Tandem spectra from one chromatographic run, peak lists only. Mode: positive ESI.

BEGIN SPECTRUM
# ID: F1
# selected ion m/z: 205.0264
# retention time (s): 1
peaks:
pic 84.9604 / 999
pic 174.9864 / 412
pic 98.9875 / 323
pic 116.9976 / 280
pic 135.0081 / 280
pic 144.9930 / 271
pic 163.0033 / 261
pic 102.9695 / 172
pic 156.9767 / 159
pic 181.0141 / 137
pic 184.9692 / 111
pic 138.9653 / 87
pic 197.0162 / 79
pic 153.0184 / 72
pic 120.9829 / 60
pic 105.0386 / 53
END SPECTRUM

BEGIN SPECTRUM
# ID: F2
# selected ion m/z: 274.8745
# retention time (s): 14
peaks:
pic 183.1150 / 999
pic 122.9257 / 852
pic 213.1256 / 839
pic 273.1462 / 556
pic 123.0916 / 427
pic 122.0849 / 315
pic 200.1291 / 192
pic 184.1178 / 117
pic 124.9219 / 83
pic 255.1353 / 74
pic 165.1002 / 74
pic 214.1307 / 68
pic 114.0653 / 66
pic 182.1082 / 66
pic 195.1163 / 49
pic 216.1427 / 48
pic 94.0673 / 47
pic 207.1145 / 47
pic 258.1106 / 47
pic 114.8927 / 41
pic 183.0806 / 41
pic 198.1114 / 41
pic 121.0776 / 39
pic 151.0868 / 38
pic 218.1417 / 38
pic 96.9231 / 37
pic 214.1137 / 36
pic 122.0576 / 35
END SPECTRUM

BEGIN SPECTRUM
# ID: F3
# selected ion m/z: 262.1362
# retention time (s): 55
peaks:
pic 262.1355 / 999
pic 165.1049 / 672
pic 123.0903 / 146
pic 146.0588 / 138
pic 118.0478 / 123
pic 260.1573 / 117
pic 199.0651 / 113
pic 101.0606 / 102
pic 260.1375 / 93
pic 146.0997 / 90
pic 260.1030 / 85
pic 198.1116 / 84
pic 163.0056 / 79
pic 84.0799 / 77
pic 132.0488 / 75
pic 123.0499 / 74
pic 189.0451 / 74
pic 205.0429 / 73
pic 120.0810 / 72
pic 172.0752 / 69
pic 219.1170 / 69
pic 243.1196 / 68
pic 144.0631 / 68
pic 95.0480 / 66
pic 217.0767 / 66
pic 127.0496 / 65
pic 144.0793 / 64
pic 198.0544 / 64
END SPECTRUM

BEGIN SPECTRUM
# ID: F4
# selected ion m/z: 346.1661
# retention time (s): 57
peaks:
pic 285.1372 / 999
pic 346.1660 / 919
pic 284.1288 / 223
pic 183.1004 / 202
pic 286.1425 / 177
pic 344.1928 / 172
pic 186.0917 / 136
pic 246.1157 / 128
pic 187.1815 / 118
pic 185.0858 / 97
pic 184.1033 / 88
pic 343.1894 / 77
pic 265.1919 / 66
pic 84.0821 / 60
pic 136.0766 / 55
pic 217.0784 / 55
pic 184.0764 / 54
pic 205.0390 / 49
pic 203.0236 / 46
pic 170.1538 / 44
pic 164.1067 / 40
pic 101.0601 / 39
pic 198.0985 / 36
pic 221.0360 / 34
pic 116.0702 / 34
pic 172.0417 / 34
pic 208.0971 / 31
pic 219.0538 / 30
END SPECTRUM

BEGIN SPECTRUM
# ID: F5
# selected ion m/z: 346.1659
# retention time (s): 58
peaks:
pic 346.1664 / 999
pic 285.1366 / 834
pic 284.1295 / 300
pic 183.1007 / 200
pic 185.0843 / 195
pic 286.1420 / 177
pic 246.1134 / 173
pic 344.1904 / 143
pic 187.1830 / 112
pic 186.0921 / 112
pic 184.1048 / 110
pic 168.0833 / 81
pic 136.0776 / 73
pic 265.1931 / 62
pic 187.0286 / 56
pic 343.1914 / 56
pic 217.0736 / 47
pic 205.0377 / 47
pic 84.0828 / 42
pic 184.0768 / 41
pic 256.1327 / 41
pic 101.0606 / 38
pic 102.0949 / 35
pic 130.0854 / 35
pic 198.0928 / 35
pic 284.0926 / 33
pic 125.0968 / 32
pic 127.0375 / 32
END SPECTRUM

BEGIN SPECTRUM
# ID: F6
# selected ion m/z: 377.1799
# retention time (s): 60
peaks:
pic 377.1794 / 999
pic 149.0609 / 191
pic 217.0759 / 169
pic 375.1891 / 112
pic 319.0933 / 69
pic 199.0628 / 67
pic 199.0956 / 66
pic 375.1575 / 44
pic 301.0799 / 42
pic 105.0346 / 39
pic 275.0896 / 39
pic 188.1843 / 36
pic 360.1158 / 36
pic 150.0613 / 34
pic 254.1021 / 34
pic 154.1251 / 33
pic 191.0236 / 33
pic 218.0747 / 33
pic 191.0617 / 31
pic 235.0887 / 31
pic 329.1857 / 30
pic 130.0871 / 30
pic 128.0718 / 30
pic 233.0731 / 28
pic 245.0720 / 27
pic 116.0696 / 26
pic 260.0946 / 26
pic 180.1043 / 25
END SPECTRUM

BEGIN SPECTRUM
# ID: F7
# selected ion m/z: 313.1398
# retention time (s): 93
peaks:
pic 149.0607 / 999
pic 105.0349 / 326
pic 216.1237 / 280
pic 208.0991 / 209
pic 260.0932 / 139
pic 159.0671 / 137
pic 236.0939 / 134
pic 192.1022 / 124
pic 218.0857 / 101
pic 101.0609 / 99
pic 162.0939 / 96
pic 134.0979 / 94
pic 229.1317 / 94
pic 176.0934 / 92
pic 265.1017 / 85
pic 180.1044 / 82
pic 217.1021 / 82
pic 166.0984 / 81
pic 198.9985 / 72
pic 164.1072 / 68
pic 150.0604 / 66
pic 245.0345 / 65
pic 227.0226 / 62
pic 311.1941 / 60
pic 294.9172 / 59
pic 162.0564 / 50
pic 98.9868 / 50
pic 219.0585 / 50
END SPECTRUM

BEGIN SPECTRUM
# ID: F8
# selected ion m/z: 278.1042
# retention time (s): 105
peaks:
pic 234.9535 / 999
pic 252.9647 / 374
pic 216.9443 / 190
pic 235.9555 / 144
pic 233.1329 / 103
pic 131.0034 / 93
pic 157.0196 / 89
pic 198.9353 / 86
pic 112.9918 / 81
pic 175.0284 / 76
pic 168.0569 / 67
pic 236.9510 / 62
pic 230.0571 / 59
pic 233.9686 / 54
pic 276.1613 / 54
pic 149.0147 / 53
pic 237.1012 / 50
pic 127.0370 / 47
pic 114.0668 / 47
pic 231.0480 / 45
pic 193.0369 / 44
pic 172.0790 / 43
pic 199.0301 / 43
pic 258.9661 / 42
pic 191.0578 / 41
pic 149.0527 / 41
pic 253.9640 / 40
pic 262.1518 / 40
END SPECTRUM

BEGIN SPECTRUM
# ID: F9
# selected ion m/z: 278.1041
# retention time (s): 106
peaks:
pic 234.9524 / 999
pic 252.9642 / 241
pic 216.9439 / 156
pic 198.9303 / 102
pic 235.9536 / 87
pic 236.9489 / 81
pic 112.9927 / 80
pic 193.0414 / 65
pic 138.0451 / 61
pic 230.0588 / 61
pic 168.0546 / 54
pic 161.0715 / 47
pic 160.0791 / 46
pic 259.0473 / 45
pic 233.1345 / 45
pic 201.0466 / 43
pic 188.0718 / 43
pic 175.0268 / 42
pic 143.0710 / 41
pic 149.0148 / 41
pic 158.0972 / 40
pic 127.0327 / 40
pic 131.0014 / 40
pic 207.0572 / 40
pic 234.1057 / 39
pic 205.0373 / 39
pic 253.9637 / 39
pic 235.0545 / 38
END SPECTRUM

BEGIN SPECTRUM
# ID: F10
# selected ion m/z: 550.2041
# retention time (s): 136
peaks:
pic 330.1096 / 999
pic 550.2065 / 815
pic 350.1265 / 657
pic 240.0766 / 550
pic 321.1048 / 509
pic 337.0970 / 442
pic 331.1195 / 397
pic 249.0843 / 350
pic 460.1760 / 260
pic 269.0990 / 245
pic 143.0731 / 241
pic 220.0576 / 198
pic 292.0827 / 182
pic 481.1240 / 171
pic 411.1383 / 157
pic 258.0862 / 140
pic 332.1176 / 140
pic 431.1553 / 130
pic 338.1024 / 130
pic 303.0912 / 127
pic 229.0683 / 122
pic 189.0611 / 121
pic 439.1125 / 120
pic 319.0725 / 120
pic 539.1616 / 120
pic 231.0705 / 119
pic 259.0497 / 117
pic 307.1199 / 114
END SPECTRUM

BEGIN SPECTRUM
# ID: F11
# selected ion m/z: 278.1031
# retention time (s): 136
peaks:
pic 234.9527 / 999
pic 252.9638 / 343
pic 234.0945 / 203
pic 235.9538 / 194
pic 216.9441 / 157
pic 198.9309 / 127
pic 175.0291 / 125
pic 112.9914 / 123
pic 193.0416 / 102
pic 131.0024 / 97
pic 236.9524 / 92
pic 168.0576 / 87
pic 98.9752 / 77
pic 110.9774 / 77
pic 181.1338 / 73
pic 159.0944 / 65
pic 219.0605 / 64
pic 151.0290 / 63
pic 149.0109 / 60
pic 178.0859 / 54
pic 195.1115 / 53
pic 185.0851 / 52
pic 149.0609 / 52
pic 215.0265 / 52
pic 261.1688 / 51
pic 144.0827 / 50
pic 221.1287 / 50
pic 157.0203 / 50
END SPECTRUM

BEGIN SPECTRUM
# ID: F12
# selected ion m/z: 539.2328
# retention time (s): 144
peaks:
pic 539.2316 / 999
pic 301.1277 / 135
pic 185.0816 / 67
pic 261.0959 / 62
pic 421.1684 / 58
pic 537.2217 / 30
pic 315.1724 / 25
pic 337.1047 / 25
pic 158.0961 / 22
pic 319.1350 / 22
pic 267.1193 / 20
pic 278.1038 / 20
pic 302.1307 / 19
pic 153.0542 / 19
pic 231.1135 / 18
pic 297.1361 / 17
pic 251.1279 / 17
pic 323.1446 / 17
pic 521.2257 / 17
pic 283.1456 / 16
pic 422.1806 / 14
pic 269.0994 / 14
pic 338.1111 / 13
pic 262.1007 / 11
pic 321.1123 / 11
pic 130.0861 / 11
pic 237.1109 / 10
pic 325.1696 / 10
END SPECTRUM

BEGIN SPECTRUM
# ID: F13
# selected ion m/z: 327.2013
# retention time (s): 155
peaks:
pic 210.1140 / 999
pic 164.1080 / 316
pic 89.0605 / 270
pic 309.1833 / 244
pic 192.1029 / 210
pic 110.0610 / 168
pic 101.0599 / 145
pic 325.1666 / 140
pic 133.0863 / 138
pic 211.1158 / 127
pic 136.0770 / 70
pic 307.1573 / 63
pic 198.1125 / 61
pic 309.1327 / 59
pic 199.1175 / 55
pic 183.0801 / 49
pic 180.1036 / 48
pic 150.0917 / 46
pic 182.1193 / 44
pic 291.1729 / 44
pic 170.1187 / 41
pic 215.1406 / 41
pic 236.1561 / 41
pic 144.0816 / 40
pic 148.0748 / 40
pic 70.0668 / 40
pic 239.1189 / 40
pic 194.1186 / 39
END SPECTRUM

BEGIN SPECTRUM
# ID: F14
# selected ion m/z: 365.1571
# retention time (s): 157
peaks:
pic 363.1631 / 999
pic 305.1581 / 316
pic 224.0923 / 191
pic 365.1613 / 187
pic 347.1638 / 65
pic 306.1611 / 63
pic 206.0815 / 53
pic 205.0523 / 46
pic 225.0954 / 33
pic 204.1383 / 27
pic 86.0983 / 26
pic 247.1109 / 24
pic 236.1521 / 24
pic 84.0819 / 23
pic 180.1067 / 23
pic 245.1314 / 23
pic 249.1598 / 22
pic 120.0818 / 20
END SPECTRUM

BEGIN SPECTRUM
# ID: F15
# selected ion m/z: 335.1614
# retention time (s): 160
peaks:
pic 335.1613 / 999
pic 235.1091 / 758
pic 135.0566 / 115
pic 236.1124 / 77
pic 149.0615 / 36
pic 101.0609 / 29
pic 237.1228 / 22
pic 150.0635 / 21
pic 333.1800 / 19
pic 120.0811 / 18
pic 234.1251 / 18
pic 317.1534 / 17
pic 217.0985 / 17
pic 193.0866 / 17
END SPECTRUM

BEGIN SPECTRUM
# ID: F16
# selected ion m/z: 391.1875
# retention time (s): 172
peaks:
pic 391.1870 / 999
pic 273.1245 / 480
pic 291.1353 / 104
pic 274.1281 / 73
pic 245.1293 / 50
pic 173.0725 / 38
pic 101.0612 / 16
pic 292.1384 / 15
pic 389.2068 / 15
pic 227.1191 / 13
pic 180.1023 / 12
pic 275.1328 / 11
pic 246.1295 / 10
pic 289.1589 / 10
END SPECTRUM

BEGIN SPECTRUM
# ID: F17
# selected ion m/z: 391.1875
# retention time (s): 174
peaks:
pic 391.1874 / 999
pic 273.1245 / 482
pic 291.1352 / 128
pic 274.1282 / 86
pic 245.1297 / 63
pic 173.0721 / 39
pic 101.0602 / 17
pic 292.1388 / 17
pic 255.1156 / 12
pic 227.1206 / 11
END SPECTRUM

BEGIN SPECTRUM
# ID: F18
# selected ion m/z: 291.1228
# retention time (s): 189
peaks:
pic 291.1225 / 999
pic 289.1593 / 238
pic 197.0130 / 221
pic 215.0258 / 207
pic 203.0722 / 196
pic 243.0450 / 170
pic 91.0550 / 154
pic 180.1011 / 150
pic 207.0558 / 147
pic 170.0961 / 143
pic 84.0834 / 134
pic 181.0417 / 131
pic 243.0947 / 123
pic 146.0613 / 121
pic 107.0857 / 118
pic 109.1042 / 116
pic 160.0570 / 113
pic 179.0030 / 113
pic 134.0998 / 111
pic 121.0671 / 110
pic 130.0655 / 107
pic 188.0719 / 106
pic 99.0804 / 104
pic 123.0796 / 100
pic 229.0423 / 99
pic 261.1020 / 99
pic 139.0541 / 94
pic 247.1081 / 94
END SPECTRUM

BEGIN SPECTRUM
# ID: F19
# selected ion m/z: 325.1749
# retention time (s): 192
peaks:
pic 136.0766 / 999
pic 126.0922 / 794
pic 323.1482 / 631
pic 164.0718 / 566
pic 182.0825 / 524
pic 83.0859 / 304
pic 137.0605 / 298
pic 165.0562 / 259
pic 263.1638 / 224
pic 305.1364 / 175
pic 323.2016 / 172
pic 307.1534 / 120
pic 223.0888 / 101
pic 200.0930 / 98
pic 183.0871 / 78
pic 180.1036 / 67
pic 183.0680 / 66
pic 181.1000 / 54
pic 151.0868 / 52
pic 156.0808 / 51
pic 202.1093 / 48
pic 205.1425 / 42
pic 264.1651 / 39
pic 199.1110 / 38
pic 263.1305 / 36
pic 297.1385 / 36
pic 223.1464 / 35
pic 204.1396 / 35
END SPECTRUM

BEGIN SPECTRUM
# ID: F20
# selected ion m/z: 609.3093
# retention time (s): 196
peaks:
pic 609.3093 / 999
pic 292.0973 / 205
pic 249.1137 / 58
pic 133.0862 / 31
pic 180.1042 / 29
pic 89.0611 / 27
pic 307.1536 / 26
pic 607.2395 / 24
pic 323.1476 / 19
pic 607.3016 / 18
pic 293.1000 / 18
pic 196.0982 / 17
pic 181.0525 / 14
pic 606.3378 / 14
pic 177.1144 / 13
pic 293.1389 / 13
pic 606.2206 / 11
pic 320.2018 / 11
pic 351.1785 / 11
pic 316.1545 / 10
pic 309.1654 / 9
pic 337.1051 / 9
pic 365.1382 / 9
pic 337.1606 / 9
pic 325.1614 / 9
pic 221.1356 / 8
pic 303.1671 / 8
pic 308.1594 / 8
END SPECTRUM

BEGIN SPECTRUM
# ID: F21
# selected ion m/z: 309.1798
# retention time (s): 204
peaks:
pic 164.0718 / 999
pic 136.0767 / 676
pic 138.0921 / 600
pic 126.0923 / 510
pic 166.0873 / 315
pic 291.1717 / 150
pic 83.0865 / 142
pic 152.0717 / 126
pic 107.0497 / 86
pic 209.1088 / 82
pic 124.0761 / 76
pic 165.0749 / 73
pic 123.0439 / 68
pic 307.1518 / 57
pic 122.0605 / 56
pic 146.0629 / 55
pic 247.0782 / 52
pic 180.1026 / 48
pic 188.0738 / 45
pic 139.0936 / 43
pic 137.0784 / 43
pic 182.0823 / 42
pic 263.1775 / 42
pic 211.0889 / 42
pic 148.0770 / 42
pic 148.1129 / 41
pic 292.1710 / 34
pic 127.0948 / 33
END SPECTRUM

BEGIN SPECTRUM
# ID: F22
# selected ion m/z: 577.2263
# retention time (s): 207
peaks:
pic 577.2259 / 999
pic 276.1207 / 493
pic 180.1036 / 172
pic 307.1535 / 49
pic 275.1363 / 46
pic 347.1599 / 35
pic 277.1230 / 34
pic 167.0712 / 26
pic 291.1244 / 23
pic 181.1056 / 22
pic 182.0839 / 20
pic 164.0717 / 20
pic 575.3115 / 18
pic 265.1432 / 18
pic 411.2239 / 17
pic 337.1068 / 16
pic 574.2945 / 16
pic 445.1874 / 15
pic 305.1854 / 14
pic 211.0971 / 14
pic 381.1334 / 13
pic 168.0739 / 12
pic 337.1679 / 12
pic 309.1678 / 11
pic 365.1353 / 11
pic 286.1415 / 11
END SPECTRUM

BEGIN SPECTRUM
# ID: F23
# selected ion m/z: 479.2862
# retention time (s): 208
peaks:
pic 125.0720 / 999
pic 260.1288 / 232
pic 400.2236 / 225
pic 180.1031 / 187
pic 168.1033 / 131
pic 333.1465 / 127
pic 340.2026 / 82
pic 477.2697 / 80
pic 293.1865 / 71
pic 319.1658 / 70
pic 126.0743 / 66
pic 401.2274 / 56
pic 83.0608 / 55
pic 334.1467 / 53
pic 173.0938 / 52
pic 261.1315 / 50
pic 126.0908 / 45
pic 477.2162 / 44
pic 301.1589 / 41
pic 476.2387 / 39
pic 206.0839 / 36
pic 251.1387 / 36
pic 192.1021 / 31
pic 166.0875 / 31
pic 385.2129 / 30
pic 187.1440 / 28
pic 265.1458 / 28
pic 275.1392 / 25
END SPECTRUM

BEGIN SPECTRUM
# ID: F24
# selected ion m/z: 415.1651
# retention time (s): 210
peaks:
pic 263.0813 / 999
pic 245.0711 / 958
pic 227.0608 / 360
pic 264.0854 / 106
pic 246.0749 / 105
pic 209.0501 / 74
pic 415.1653 / 74
pic 294.1579 / 70
pic 281.0920 / 55
pic 189.0453 / 50
pic 228.0645 / 31
pic 180.1032 / 28
pic 171.0352 / 27
pic 265.0856 / 23
pic 413.2506 / 21
END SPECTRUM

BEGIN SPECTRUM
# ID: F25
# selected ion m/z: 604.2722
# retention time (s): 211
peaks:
pic 415.1650 / 999
pic 263.0816 / 548
pic 245.0713 / 270
pic 416.1686 / 198
pic 227.0605 / 80
pic 264.0851 / 57
pic 433.1754 / 50
pic 417.1697 / 45
pic 281.0921 / 32
pic 246.0744 / 29
END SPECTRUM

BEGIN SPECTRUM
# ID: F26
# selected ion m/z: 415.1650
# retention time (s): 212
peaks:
pic 245.0712 / 999
pic 263.0817 / 973
pic 227.0603 / 337
pic 246.0751 / 104
pic 264.0855 / 104
pic 209.0502 / 70
pic 180.1035 / 65
pic 415.1652 / 64
pic 281.0917 / 54
pic 413.2533 / 46
pic 189.0447 / 44
pic 228.0644 / 30
pic 171.0348 / 29
pic 413.2150 / 24
pic 294.1598 / 24
END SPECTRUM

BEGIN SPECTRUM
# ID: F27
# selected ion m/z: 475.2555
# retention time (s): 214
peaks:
pic 475.2554 / 999
pic 180.1035 / 790
pic 171.0772 / 292
pic 184.0733 / 289
pic 196.1103 / 269
pic 350.1732 / 213
pic 183.0784 / 137
pic 178.0986 / 111
pic 473.2714 / 97
pic 181.1065 / 96
pic 473.2199 / 84
pic 290.1487 / 81
pic 357.1804 / 71
pic 168.1026 / 71
pic 125.0710 / 67
pic 472.2093 / 65
pic 169.0636 / 63
pic 126.0931 / 60
pic 415.2325 / 59
pic 351.1719 / 55
pic 349.1836 / 51
pic 331.1307 / 47
pic 184.1083 / 41
pic 197.1115 / 40
pic 472.2617 / 39
pic 347.1593 / 38
pic 153.0681 / 38
pic 172.0793 / 36
END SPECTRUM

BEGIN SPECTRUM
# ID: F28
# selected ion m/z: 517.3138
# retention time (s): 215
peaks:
pic 225.1360 / 999
pic 517.3140 / 384
pic 110.0721 / 202
pic 226.1388 / 131
pic 213.1355 / 89
pic 180.1085 / 72
pic 162.1039 / 65
pic 207.1258 / 45
pic 116.0714 / 33
pic 208.1094 / 28
END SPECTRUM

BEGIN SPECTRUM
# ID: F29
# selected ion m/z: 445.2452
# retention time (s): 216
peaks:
pic 180.1032 / 999
pic 141.0670 / 578
pic 181.1066 / 116
pic 126.0924 / 50
pic 142.0702 / 42
END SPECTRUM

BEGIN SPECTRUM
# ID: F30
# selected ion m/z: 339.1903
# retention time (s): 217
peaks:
pic 164.0719 / 999
pic 136.0768 / 374
pic 182.0827 / 205
pic 165.0744 / 85
pic 126.0927 / 52
pic 180.1026 / 44
pic 337.1627 / 42
pic 137.0800 / 31
pic 337.2033 / 25
pic 337.1056 / 21
pic 124.0769 / 21
pic 83.0860 / 20
END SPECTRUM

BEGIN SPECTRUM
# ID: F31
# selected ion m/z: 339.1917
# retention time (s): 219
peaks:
pic 164.0720 / 999
pic 136.0768 / 355
pic 182.0824 / 196
pic 165.0747 / 67
pic 126.0917 / 58
pic 180.1031 / 51
pic 337.2020 / 41
pic 337.1649 / 39
pic 83.0867 / 27
pic 337.1071 / 26
pic 137.0806 / 23
END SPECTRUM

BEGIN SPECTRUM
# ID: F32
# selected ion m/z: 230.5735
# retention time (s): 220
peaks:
pic 105.0347 / 999
pic 215.0244 / 611
pic 149.0611 / 578
pic 197.0138 / 453
pic 179.0031 / 259
pic 160.9927 / 134
pic 106.0383 / 109
pic 150.0647 / 92
pic 95.0500 / 83
pic 77.0395 / 77
pic 184.1715 / 66
pic 216.0278 / 55
pic 163.0293 / 46
pic 198.0170 / 36
pic 180.0062 / 27
pic 117.0023 / 26
pic 181.0401 / 25
pic 119.0020 / 23
END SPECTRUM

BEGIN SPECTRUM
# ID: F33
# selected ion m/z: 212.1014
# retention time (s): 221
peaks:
pic 105.0348 / 999
pic 149.0612 / 497
pic 106.0382 / 110
pic 95.0499 / 98
pic 77.0395 / 70
pic 150.0647 / 70
END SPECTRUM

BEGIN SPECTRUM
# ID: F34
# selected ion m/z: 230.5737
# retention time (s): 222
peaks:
pic 105.0348 / 999
pic 215.0243 / 592
pic 149.0610 / 558
pic 197.0136 / 450
pic 179.0029 / 268
pic 160.9924 / 142
pic 106.0377 / 109
pic 95.0500 / 90
pic 150.0645 / 78
pic 77.0396 / 74
pic 216.0275 / 55
pic 163.0295 / 51
pic 198.0163 / 43
pic 181.0406 / 28
pic 117.0026 / 27
pic 180.0071 / 27
pic 145.0181 / 27
pic 119.0027 / 23
pic 184.1703 / 21
END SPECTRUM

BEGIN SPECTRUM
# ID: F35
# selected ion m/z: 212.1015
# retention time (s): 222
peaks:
pic 105.0347 / 999
pic 149.0610 / 509
pic 106.0380 / 108
pic 95.0499 / 85
pic 150.0642 / 72
pic 77.0394 / 64
END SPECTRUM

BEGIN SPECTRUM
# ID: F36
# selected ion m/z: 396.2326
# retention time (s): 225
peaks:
pic 180.1032 / 999
pic 181.1063 / 106
pic 295.1448 / 75
pic 394.2581 / 59
pic 272.1311 / 54
pic 164.0714 / 53
pic 126.0919 / 45
pic 215.1176 / 30
pic 394.2230 / 29
pic 138.0928 / 29
pic 273.1618 / 26
pic 166.0879 / 23
pic 393.2396 / 22
pic 379.2613 / 22
pic 136.0759 / 20
END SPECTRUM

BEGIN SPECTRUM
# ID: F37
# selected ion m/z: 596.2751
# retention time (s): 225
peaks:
pic 292.0977 / 999
pic 180.1032 / 261
pic 293.1009 / 140
pic 593.3306 / 90
pic 294.0955 / 56
pic 274.0860 / 51
pic 594.3392 / 50
pic 289.1013 / 31
pic 301.0975 / 29
pic 305.1879 / 27
pic 181.1075 / 27
pic 351.1783 / 22
END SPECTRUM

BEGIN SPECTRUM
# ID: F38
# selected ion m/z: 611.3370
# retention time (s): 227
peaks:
pic 611.3326 / 999
pic 608.3184 / 372
pic 609.3258 / 305
pic 486.2614 / 263
pic 180.1031 / 246
pic 470.2662 / 234
pic 345.1815 / 219
pic 608.8183 / 195
pic 484.2456 / 122
pic 487.2637 / 77
pic 306.1136 / 75
pic 471.2676 / 74
pic 393.2111 / 67
pic 367.2105 / 66
pic 133.0865 / 55
pic 437.2370 / 53
pic 305.1576 / 52
pic 89.0606 / 51
pic 369.2254 / 50
pic 349.1822 / 45
pic 261.1320 / 44
pic 307.1678 / 44
pic 346.1853 / 44
pic 205.0876 / 43
pic 344.1742 / 42
pic 289.1566 / 41
pic 485.2481 / 39
pic 305.1870 / 37
END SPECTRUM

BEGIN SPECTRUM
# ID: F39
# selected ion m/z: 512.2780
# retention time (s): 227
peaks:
pic 180.1033 / 999
pic 208.1016 / 269
pic 267.1214 / 210
pic 181.1069 / 124
pic 430.3334 / 102
pic 509.2702 / 91
pic 412.3231 / 83
pic 510.2772 / 69
pic 394.3102 / 65
pic 224.0927 / 56
pic 512.2761 / 51
pic 389.2045 / 50
pic 301.0966 / 42
pic 305.1874 / 42
pic 126.0930 / 40
pic 492.2791 / 38
pic 305.1389 / 31
pic 211.1096 / 31
pic 209.1024 / 30
pic 218.0851 / 30
pic 267.1591 / 28
pic 268.1242 / 26
pic 303.1275 / 26
pic 168.1054 / 25
pic 388.1852 / 25
pic 166.0879 / 22
pic 413.3254 / 22
pic 303.1692 / 21
END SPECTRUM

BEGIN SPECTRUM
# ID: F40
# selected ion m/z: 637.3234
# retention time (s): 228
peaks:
pic 344.1744 / 999
pic 637.3243 / 415
pic 343.1669 / 389
pic 345.1778 / 219
pic 469.2589 / 198
pic 512.2407 / 134
pic 470.2625 / 71
pic 513.2440 / 49
pic 468.2509 / 28
pic 633.8430 / 27
pic 346.1807 / 26
pic 634.3433 / 21
END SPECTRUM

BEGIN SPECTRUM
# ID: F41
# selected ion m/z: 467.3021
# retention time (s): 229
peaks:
pic 156.0784 / 999
pic 344.1736 / 779
pic 180.1035 / 599
pic 110.0720 / 505
pic 447.0967 / 358
pic 465.2471 / 317
pic 345.1777 / 217
pic 144.0678 / 163
pic 89.0605 / 130
pic 343.1672 / 128
pic 133.0875 / 124
pic 177.1130 / 112
pic 446.3286 / 101
pic 464.3394 / 98
pic 429.0888 / 89
pic 166.0874 / 82
pic 126.0936 / 80
pic 285.1596 / 73
pic 465.3377 / 69
pic 447.2346 / 61
pic 464.2737 / 56
pic 303.1742 / 55
pic 447.3314 / 54
pic 181.1082 / 52
pic 124.0811 / 48
pic 84.0816 / 47
pic 141.0663 / 47
pic 174.0574 / 44
END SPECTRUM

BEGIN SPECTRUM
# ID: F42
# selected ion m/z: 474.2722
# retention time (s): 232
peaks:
pic 182.0940 / 999
pic 474.2727 / 154
pic 136.0881 / 117
pic 183.0967 / 102
pic 180.1034 / 58
pic 170.0943 / 49
pic 272.1413 / 46
pic 346.1855 / 42
pic 168.1034 / 34
pic 471.2697 / 33
pic 345.1833 / 21
END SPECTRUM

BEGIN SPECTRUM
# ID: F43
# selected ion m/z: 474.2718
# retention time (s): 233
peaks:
pic 182.0940 / 999
pic 346.1855 / 243
pic 471.2684 / 184
pic 136.0879 / 137
pic 180.1033 / 135
pic 474.2730 / 135
pic 183.0970 / 114
pic 345.1813 / 107
pic 472.2703 / 61
pic 170.0936 / 52
pic 347.1889 / 52
pic 168.1026 / 51
pic 182.1297 / 35
pic 272.1404 / 34
pic 166.0874 / 32
pic 126.0926 / 24
pic 181.1056 / 22
END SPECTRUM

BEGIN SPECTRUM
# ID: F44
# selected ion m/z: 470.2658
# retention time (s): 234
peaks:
pic 345.1823 / 999
pic 470.2664 / 655
pic 346.1857 / 234
pic 156.0784 / 109
pic 344.1745 / 91
pic 166.0879 / 85
pic 180.1037 / 81
pic 182.0944 / 70
pic 126.0923 / 66
pic 110.0723 / 61
pic 468.3078 / 45
pic 285.1614 / 37
pic 347.1886 / 27
pic 272.1519 / 26
pic 303.1722 / 24
pic 83.0865 / 20
END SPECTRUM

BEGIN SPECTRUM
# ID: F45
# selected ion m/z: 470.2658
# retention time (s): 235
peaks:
pic 345.1823 / 999
pic 470.2659 / 616
pic 346.1852 / 235
pic 166.0877 / 88
pic 180.1032 / 68
pic 344.1746 / 60
pic 126.0923 / 56
pic 156.0783 / 40
pic 285.1614 / 37
pic 347.1882 / 27
pic 110.0720 / 26
pic 303.1705 / 23
pic 83.0861 / 23
pic 468.3058 / 21
END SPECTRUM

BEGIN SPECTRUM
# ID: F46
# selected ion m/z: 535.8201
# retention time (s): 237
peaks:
pic 180.1034 / 999
pic 133.0874 / 163
pic 533.2900 / 138
pic 89.0600 / 115
pic 181.1063 / 114
pic 177.1148 / 88
pic 534.3042 / 76
pic 230.0963 / 59
pic 126.0927 / 57
pic 168.1031 / 54
pic 305.1862 / 53
pic 144.0791 / 51
pic 166.0906 / 50
pic 196.1087 / 50
pic 377.1386 / 43
pic 347.1731 / 43
pic 331.1641 / 34
pic 229.1182 / 32
pic 517.2778 / 30
pic 248.1044 / 29
pic 307.1555 / 29
pic 520.3602 / 29
pic 124.0821 / 28
pic 245.1317 / 28
pic 303.1705 / 27
pic 335.1846 / 26
pic 102.0687 / 26
pic 147.1172 / 25
END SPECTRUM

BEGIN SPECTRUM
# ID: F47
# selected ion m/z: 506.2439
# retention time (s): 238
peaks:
pic 202.0660 / 999
pic 180.1034 / 399
pic 156.0604 / 128
pic 203.0686 / 93
pic 181.1065 / 51
pic 204.0632 / 45
pic 210.1234 / 22
pic 126.0928 / 22
pic 277.0976 / 21
END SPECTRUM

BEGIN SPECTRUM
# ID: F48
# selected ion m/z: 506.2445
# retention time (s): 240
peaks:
pic 202.0660 / 999
pic 180.1032 / 407
pic 156.0605 / 135
pic 203.0690 / 101
pic 181.1061 / 46
pic 210.1245 / 44
pic 204.0632 / 41
pic 211.1273 / 31
pic 361.1409 / 25
END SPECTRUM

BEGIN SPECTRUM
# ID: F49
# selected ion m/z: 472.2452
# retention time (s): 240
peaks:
pic 180.1034 / 999
pic 347.1621 / 195
pic 303.1722 / 176
pic 181.1068 / 125
pic 168.0670 / 77
pic 124.0767 / 50
pic 348.1650 / 39
pic 304.1756 / 37
END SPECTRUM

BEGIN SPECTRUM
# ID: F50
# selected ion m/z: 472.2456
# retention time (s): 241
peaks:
pic 180.1034 / 999
pic 347.1621 / 206
pic 303.1720 / 190
pic 181.1067 / 117
pic 168.0669 / 76
pic 124.0767 / 52
pic 348.1649 / 46
pic 304.1758 / 44
END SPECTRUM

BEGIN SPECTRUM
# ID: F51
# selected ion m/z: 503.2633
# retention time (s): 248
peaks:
pic 503.2627 / 999
pic 180.1034 / 647
pic 181.1068 / 66
pic 206.1181 / 47
pic 210.1145 / 41
pic 168.1038 / 37
pic 126.0924 / 30
pic 345.1839 / 27
pic 361.1418 / 27
pic 501.2430 / 24
pic 305.1861 / 21
pic 208.1017 / 20
pic 500.3157 / 19
pic 470.2686 / 18
pic 326.1572 / 16
pic 161.1347 / 16
pic 468.2142 / 16
pic 323.1610 / 15
pic 484.2475 / 14
pic 133.1022 / 14
pic 147.1184 / 14
pic 166.0876 / 14
pic 293.1887 / 13
END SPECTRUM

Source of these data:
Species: Homo sapiens
MS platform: impact
Preparation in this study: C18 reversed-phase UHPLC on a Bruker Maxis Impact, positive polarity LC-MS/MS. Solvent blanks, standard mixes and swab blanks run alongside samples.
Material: Stool
Method: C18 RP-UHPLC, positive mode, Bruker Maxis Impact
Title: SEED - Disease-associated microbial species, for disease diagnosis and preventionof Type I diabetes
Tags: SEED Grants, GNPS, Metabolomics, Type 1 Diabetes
